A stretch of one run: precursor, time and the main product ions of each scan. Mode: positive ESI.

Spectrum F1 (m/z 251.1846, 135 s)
(104.059 | 45), (121.908 | 61), (124.077 | 53), (192.971 | 61), (193.081 | 50), (193.128 | 50), (204.077 | 65), (216.069 | 100), (222.936 | 78), (249.112 | 59)

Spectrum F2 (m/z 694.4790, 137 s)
(107.966 | 81), (184.073 | 100), (313.172 | 77), (435.267 | 72), (539.237 | 79), (566.535 | 88), (591.517 | 89), (613.834 | 98), (623.539 | 81), (689.819 | 77)

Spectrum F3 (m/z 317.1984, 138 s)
(98.972 | 35), (108.053 | 35), (167.038 | 48), (194.056 | 55), (197.088 | 71), (209.082 | 100), (215.100 | 36), (263.087 | 82), (281.102 | 62), (282.105 | 59)

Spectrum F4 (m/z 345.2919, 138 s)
(110.040 | 24), (139.118 | 21), (153.053 | 22), (155.033 | 20), (181.089 | 18), (185.083 | 100), (212.096 | 18), (251.102 | 35), (279.050 | 20), (327.222 | 23)

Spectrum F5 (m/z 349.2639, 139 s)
(160.156 | 46), (165.094 | 45), (185.079 | 100), (209.111 | 56), (213.086 | 51), (253.086 | 44), (275.108 | 73), (301.055 | 52), (305.091 | 45), (347.075 | 44)

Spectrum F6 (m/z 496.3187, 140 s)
(114.918 | 34), (142.069 | 30), (185.078 | 100), (211.083 | 27), (223.096 | 28), (273.948 | 28), (317.119 | 33), (329.124 | 35), (362.171 | 27), (492.922 | 32)

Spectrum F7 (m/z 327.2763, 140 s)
(91.054 | 36), (128.981 | 39), (133.087 | 48), (153.020 | 40), (261.876 | 38), (268.274 | 46), (282.056 | 39), (285.273 | 100), (287.283 | 40), (293.167 | 35)

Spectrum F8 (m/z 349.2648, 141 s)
(173.075 | 82), (185.082 | 82), (204.123 | 75), (205.119 | 90), (211.075 | 85), (246.967 | 75), (259.043 | 100), (271.051 | 82), (306.099 | 75), (333.299 | 77)

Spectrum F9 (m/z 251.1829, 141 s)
(146.975 | 81), (153.023 | 91), (155.065 | 56), (181.177 | 61), (191.944 | 76), (210.217 | 93), (221.820 | 100), (231.020 | 59), (232.077 | 100), (249.104 | 72)

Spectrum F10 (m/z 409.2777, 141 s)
(123.115 | 94), (149.010 | 76), (293.044 | 94), (293.130 | 91), (315.034 | 73), (319.105 | 73), (328.056 | 73), (354.914 | 100), (356.058 | 75), (366.211 | 71)

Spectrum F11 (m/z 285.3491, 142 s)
(111.117 | 58), (131.004 | 58), (149.095 | 62), (172.055 | 59), (173.161 | 70), (222.069 | 100), (249.044 | 57), (283.151 | 100), (283.200 | 62), (283.267 | 62)

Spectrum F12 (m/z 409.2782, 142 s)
(166.100 | 92), (171.039 | 69), (174.901 | 80), (201.078 | 75), (234.072 | 100), (278.113 | 80), (360.231 | 76), (373.216 | 78), (393.279 | 98), (406.372 | 82)

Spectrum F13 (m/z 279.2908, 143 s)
(141.063 | 92), (149.020 | 100), (153.067 | 71), (196.977 | 98), (221.029 | 98), (226.018 | 90), (234.078 | 71), (243.015 | 76), (260.149 | 78), (277.104 | 84)

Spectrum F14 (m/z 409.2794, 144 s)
(80.908 | 66), (195.060 | 72), (323.230 | 76), (337.994 | 73), (351.254 | 79), (359.020 | 64), (362.122 | 70), (373.085 | 81), (389.908 | 100), (407.191 | 72)

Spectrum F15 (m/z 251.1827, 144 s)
(103.059 | 55), (112.035 | 55), (121.989 | 55), (153.050 | 45), (163.978 | 47), (175.054 | 54), (175.847 | 56), (196.071 | 45), (205.011 | 54), (249.109 | 100)

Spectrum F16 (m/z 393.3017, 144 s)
(103.053 | 60), (110.068 | 91), (177.053 | 79), (201.002 | 70), (220.025 | 100), (231.059 | 65), (240.083 | 72), (253.153 | 67), (346.179 | 86), (352.183 | 63)

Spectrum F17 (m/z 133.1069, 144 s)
(88.018 | 96), (91.007 | 92), (92.062 | 51), (98.099 | 98), (100.012 | 100), (113.966 | 75), (114.115 | 79), (128.985 | 81)

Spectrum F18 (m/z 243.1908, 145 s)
(114.960 | 40), (132.103 | 65), (133.108 | 38), (151.075 | 32), (163.034 | 42), (190.082 | 50), (205.766 | 40), (227.165 | 31), (241.111 | 35), (241.141 | 100)

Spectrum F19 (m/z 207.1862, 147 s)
(110.974 | 100), (136.072 | 95), (145.939 | 95), (149.093 | 98), (170.018 | 100), (189.088 | 91)

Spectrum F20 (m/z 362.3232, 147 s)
(169.054 | 86), (191.035 | 81), (217.069 | 72), (241.025 | 88), (247.233 | 77), (249.154 | 100), (268.264 | 86), (328.074 | 77), (334.153 | 77), (340.945 | 88)

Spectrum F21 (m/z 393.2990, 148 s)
(114.102 | 49), (149.023 | 100), (160.925 | 53), (168.044 | 67), (176.027 | 49), (203.069 | 49), (229.122 | 56), (231.147 | 53), (351.176 | 68), (370.672 | 52)

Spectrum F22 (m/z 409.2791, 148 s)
(184.927 | 78), (229.140 | 89), (242.141 | 85), (250.075 | 72), (280.861 | 85), (318.959 | 78), (339.855 | 74), (360.873 | 83), (368.656 | 80), (407.176 | 100)

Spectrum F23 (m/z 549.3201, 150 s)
(133.074 | 75), (189.052 | 59), (190.058 | 64), (295.123 | 69), (322.091 | 69), (388.162 | 62), (395.037 | 57), (458.044 | 100), (507.581 | 67), (527.483 | 74)

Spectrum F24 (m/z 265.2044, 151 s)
(105.068 | 69), (145.061 | 73), (162.874 | 78), (192.996 | 80), (206.049 | 78), (218.987 | 75), (233.075 | 93), (242.163 | 100), (245.079 | 83), (263.143 | 86)

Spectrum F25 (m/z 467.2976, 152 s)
(112.966 | 65), (184.941 | 73), (188.068 | 85), (207.978 | 83), (255.835 | 95), (332.036 | 77), (356.690 | 77), (383.207 | 90), (424.237 | 67), (460.231 | 100)

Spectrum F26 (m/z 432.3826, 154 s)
(149.030 | 28), (286.073 | 18), (327.202 | 19), (365.066 | 23), (386.161 | 26), (387.151 | 20), (399.069 | 19), (415.253 | 100), (416.251 | 34), (430.266 | 24)

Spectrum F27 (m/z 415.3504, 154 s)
(110.070 | 80), (133.082 | 76), (136.074 | 85), (173.088 | 100), (175.036 | 90), (202.112 | 92), (250.076 | 88), (295.201 | 83), (369.260 | 95), (413.280 | 100)

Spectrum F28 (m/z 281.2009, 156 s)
(95.978 | 89), (121.101 | 91), (149.098 | 85), (189.017 | 96), (208.777 | 100), (215.135 | 94), (235.048 | 100), (245.079 | 91), (264.901 | 96), (265.254 | 98)

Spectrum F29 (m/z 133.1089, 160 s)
(98.985 | 62), (106.068 | 47), (112.050 | 21), (113.962 | 100), (116.055 | 47), (116.104 | 20), (118.055 | 54)

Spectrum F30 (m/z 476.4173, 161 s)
(123.042 | 21), (133.083 | 20), (221.139 | 23), (297.016 | 21), (315.122 | 24), (417.034 | 20), (432.738 | 21), (459.186 | 19), (459.279 | 100), (473.762 | 22)

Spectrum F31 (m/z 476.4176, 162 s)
(136.072 | 41), (181.030 | 44), (186.087 | 41), (239.880 | 38), (277.104 | 38), (302.209 | 48), (368.129 | 51), (412.148 | 37), (459.278 | 100), (460.284 | 98)

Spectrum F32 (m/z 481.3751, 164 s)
(126.107 | 89), (195.035 | 98), (266.010 | 65), (266.049 | 100), (296.026 | 71), (356.111 | 79), (387.100 | 83), (389.131 | 74), (469.364 | 73), (478.121 | 70)

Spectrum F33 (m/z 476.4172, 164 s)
(197.050 | 20), (230.117 | 29), (307.113 | 17), (319.389 | 19), (334.666 | 19), (343.196 | 21), (371.228 | 18), (430.068 | 17), (459.275 | 100), (460.285 | 36)

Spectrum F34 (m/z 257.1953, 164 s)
(126.852 | 57), (131.002 | 53), (132.968 | 51), (166.999 | 100), (179.945 | 50), (184.044 | 67), (195.099 | 46), (206.140 | 67), (213.109 | 53), (255.118 | 47)

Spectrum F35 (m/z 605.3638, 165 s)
(98.980 | 64), (163.057 | 66), (201.101 | 74), (269.128 | 92), (301.086 | 80), (514.196 | 90), (542.194 | 100), (602.314 | 73), (602.821 | 69), (603.315 | 73)

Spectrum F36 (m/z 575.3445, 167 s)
(129.103 | 100), (151.006 | 79), (151.036 | 84), (181.046 | 74), (205.230 | 79), (218.858 | 84), (423.115 | 96), (433.098 | 96), (525.314 | 75), (573.203 | 98)

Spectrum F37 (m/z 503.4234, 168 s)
(133.085 | 100), (221.157 | 32), (232.001 | 38), (251.159 | 35), (367.171 | 36), (423.069 | 36), (426.161 | 38), (448.727 | 35), (456.185 | 38), (465.170 | 33)

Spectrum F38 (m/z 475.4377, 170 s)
(145.066 | 90), (165.094 | 75), (316.944 | 73), (383.036 | 76), (383.273 | 100), (385.192 | 75), (389.115 | 68), (404.045 | 81), (456.283 | 88), (473.269 | 90)

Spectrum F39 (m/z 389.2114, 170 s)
(137.053 | 75), (179.023 | 91), (228.081 | 100), (248.903 | 89), (305.098 | 94), (316.094 | 85), (325.154 | 87), (355.169 | 92), (371.235 | 75), (381.814 | 94)

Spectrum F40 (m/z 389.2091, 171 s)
(187.003 | 73), (199.175 | 75), (221.103 | 73), (229.086 | 83), (262.220 | 66), (289.083 | 95), (342.019 | 100), (344.105 | 85), (346.101 | 66), (353.241 | 100)

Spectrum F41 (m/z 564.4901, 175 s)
(250.120 | 30), (265.174 | 30), (273.079 | 33), (305.133 | 31), (390.313 | 38), (477.194 | 32), (547.331 | 100), (548.339 | 32), (549.369 | 38), (558.724 | 35)

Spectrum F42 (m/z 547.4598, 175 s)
(115.069 | 79), (177.058 | 87), (177.110 | 90), (218.090 | 88), (343.109 | 81), (366.063 | 100), (394.080 | 81), (463.138 | 81), (486.129 | 98), (493.218 | 88)

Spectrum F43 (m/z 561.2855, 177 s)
(157.084 | 63), (292.099 | 77), (366.124 | 70), (408.131 | 73), (437.994 | 69), (486.537 | 70), (525.766 | 91), (547.334 | 75), (559.169 | 100), (559.307 | 84)

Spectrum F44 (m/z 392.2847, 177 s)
(119.082 | 38), (149.025 | 44), (174.068 | 40), (237.096 | 45), (260.150 | 100), (261.150 | 50), (277.158 | 42), (314.078 | 42), (325.133 | 43), (353.144 | 46)

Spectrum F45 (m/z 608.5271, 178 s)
(133.084 | 25), (177.112 | 29), (222.143 | 23), (344.038 | 25), (371.231 | 27), (471.107 | 22), (523.578 | 23), (556.957 | 23), (591.356 | 100), (592.359 | 32)

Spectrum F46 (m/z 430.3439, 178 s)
(99.046 | 33), (106.115 | 30), (121.086 | 32), (159.063 | 32), (194.170 | 32), (216.121 | 100), (265.038 | 41), (266.991 | 36), (357.239 | 34), (370.231 | 40)

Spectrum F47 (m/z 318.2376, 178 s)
(145.061 | 70), (221.133 | 70), (249.997 | 67), (259.011 | 67), (270.134 | 92), (282.885 | 66), (297.098 | 80), (298.069 | 75), (306.100 | 100), (316.225 | 70)

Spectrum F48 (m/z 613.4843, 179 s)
(111.039 | 66), (243.112 | 51), (267.155 | 100), (364.226 | 52), (478.051 | 57), (504.023 | 62), (510.188 | 57), (567.643 | 57), (568.525 | 54), (598.393 | 53)

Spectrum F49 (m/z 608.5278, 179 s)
(133.085 | 50), (156.073 | 35), (207.021 | 33), (249.041 | 33), (343.009 | 34), (380.120 | 42), (549.329 | 38), (568.630 | 37), (591.357 | 100), (592.356 | 52)

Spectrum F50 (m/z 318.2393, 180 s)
(133.025 | 82), (137.102 | 65), (159.070 | 82), (234.075 | 83), (237.007 | 87), (301.204 | 98), (307.171 | 87), (316.144 | 100), (316.239 | 82), (316.282 | 77)

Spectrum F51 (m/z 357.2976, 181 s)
(101.087 | 49), (143.089 | 53), (156.100 | 62), (216.120 | 74), (238.099 | 51), (250.148 | 100), (318.977 | 49), (336.266 | 51), (349.180 | 53), (355.154 | 55)

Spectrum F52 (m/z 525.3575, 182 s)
(123.044 | 37), (131.045 | 32), (137.061 | 30), (255.997 | 34), (267.149 | 29), (295.132 | 89), (327.155 | 100), (327.182 | 56), (328.159 | 46), (506.138 | 28)

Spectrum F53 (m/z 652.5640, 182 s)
(221.135 | 27), (267.160 | 23), (299.807 | 22), (307.114 | 24), (441.277 | 27), (547.340 | 23), (607.197 | 33), (635.382 | 100), (636.395 | 31), (637.386 | 30)

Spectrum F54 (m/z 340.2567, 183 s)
(154.907 | 87), (163.078 | 75), (206.123 | 67), (217.086 | 78), (217.107 | 66), (225.152 | 59), (307.112 | 59), (329.182 | 83), (329.688 | 100), (332.218 | 59)

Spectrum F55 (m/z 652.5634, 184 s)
(118.059 | 47), (181.050 | 50), (209.050 | 42), (265.080 | 43), (322.963 | 39), (367.108 | 40), (381.185 | 39), (525.972 | 40), (635.378 | 100), (650.268 | 44)

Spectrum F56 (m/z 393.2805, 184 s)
(120.094 | 90), (149.028 | 62), (149.096 | 61), (209.079 | 62), (265.044 | 65), (280.161 | 74), (319.102 | 100), (328.121 | 62), (343.106 | 62), (371.706 | 67)

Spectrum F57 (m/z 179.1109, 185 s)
(103.055 | 85), (115.065 | 100), (119.069 | 65), (136.051 | 83), (141.967 | 69), (147.043 | 81), (158.115 | 83), (161.056 | 77), (163.943 | 85), (174.053 | 69)

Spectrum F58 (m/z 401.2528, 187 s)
(205.085 | 28), (217.086 | 49), (234.103 | 30), (291.122 | 35), (310.089 | 29), (330.112 | 37), (331.117 | 33), (337.096 | 37), (383.146 | 100), (384.148 | 43)

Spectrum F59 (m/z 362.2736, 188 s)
(154.058 | 57), (185.057 | 60), (210.116 | 56), (242.934 | 62), (250.085 | 100), (273.076 | 61), (351.202 | 66), (351.243 | 64), (351.701 | 64), (352.213 | 63)

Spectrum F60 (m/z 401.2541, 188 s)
(76.978 | 65), (168.078 | 65), (211.092 | 74), (213.126 | 62), (217.089 | 85), (235.109 | 59), (311.108 | 57), (341.162 | 69), (371.136 | 68), (383.136 | 100)

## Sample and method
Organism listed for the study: Homo sapiens
Acquired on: maXis
Data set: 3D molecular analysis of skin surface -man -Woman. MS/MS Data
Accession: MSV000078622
